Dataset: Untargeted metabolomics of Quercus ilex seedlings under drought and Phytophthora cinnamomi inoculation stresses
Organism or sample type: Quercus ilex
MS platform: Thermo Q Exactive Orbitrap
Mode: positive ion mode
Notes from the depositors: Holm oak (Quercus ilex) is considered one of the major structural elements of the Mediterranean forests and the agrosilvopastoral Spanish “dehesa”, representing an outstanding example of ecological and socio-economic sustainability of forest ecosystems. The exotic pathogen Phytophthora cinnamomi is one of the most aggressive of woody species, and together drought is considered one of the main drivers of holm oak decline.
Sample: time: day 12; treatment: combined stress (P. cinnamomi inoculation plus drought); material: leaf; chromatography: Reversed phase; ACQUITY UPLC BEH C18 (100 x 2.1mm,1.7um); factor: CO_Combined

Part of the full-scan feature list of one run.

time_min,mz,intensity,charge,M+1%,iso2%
9.01,553.297,1.8e6,1,28,-
9.02,249.182,5.2e6,1,15,-
9.02,363.250,2.8e6,1,23,-
9.02,305.247,1.6e6,1,25,-
9.02,303.195,1.6e6,1,21,-
9.03,333.203,1.9e6,1,20,-
9.04,383.276,4.0e6,1,23,-
9.05,241.177,3.7e6,1,11,-
9.05,183.135,1.3e6,-,-,-
9.06,125.986,8.7e6,-,-,-
9.06,263.197,1.9e6,1,16,-
9.07,101.008,2.5e6,-,-,-
9.07,292.224,1.5e6,1,14,-
9.08,309.205,3.0e6,1,19,-
9.08,221.117,2.6e6,1,16,-
9.08,277.179,1.5e6,1,17,-
9.08,181.979,1.5e6,-,-,-
9.08,91.054,5.1e6,1,7,-
9.08,91.052,1.6e6,-,-,-
9.08,76.074,1.5e6,-,-,-
9.09,673.391,3.3e6,1,34,8
9.09,325.270,2.3e6,1,21,-
9.10,98.984,9.8e6,-,-,-
9.10,539.281,4.5e6,1,30,6
9.10,553.261,1.8e6,1,38,-
9.10,272.258,1.4e6,-,-,-
9.12,553.297,2.6e6,1,31,-
9.12,381.260,1.6e6,1,18,-
9.13,235.169,7.1e6,1,16,-
9.13,257.151,1.2e6,-,-,-
9.14,331.187,1.7e6,1,21,-
9.16,277.179,1.1e7,1,19,-
9.17,367.281,4.2e6,1,24,-
9.17,365.265,3.9e6,1,22,-
9.17,307.262,2.7e6,1,23,-
9.17,161.096,1.7e6,1,13,-
9.17,511.338,6.1e6,1,33,5
9.17,261.182,1.3e6,1,16,-
9.19,437.192,6.7e6,1,25,4
9.19,290.284,1.5e6,1,23,-
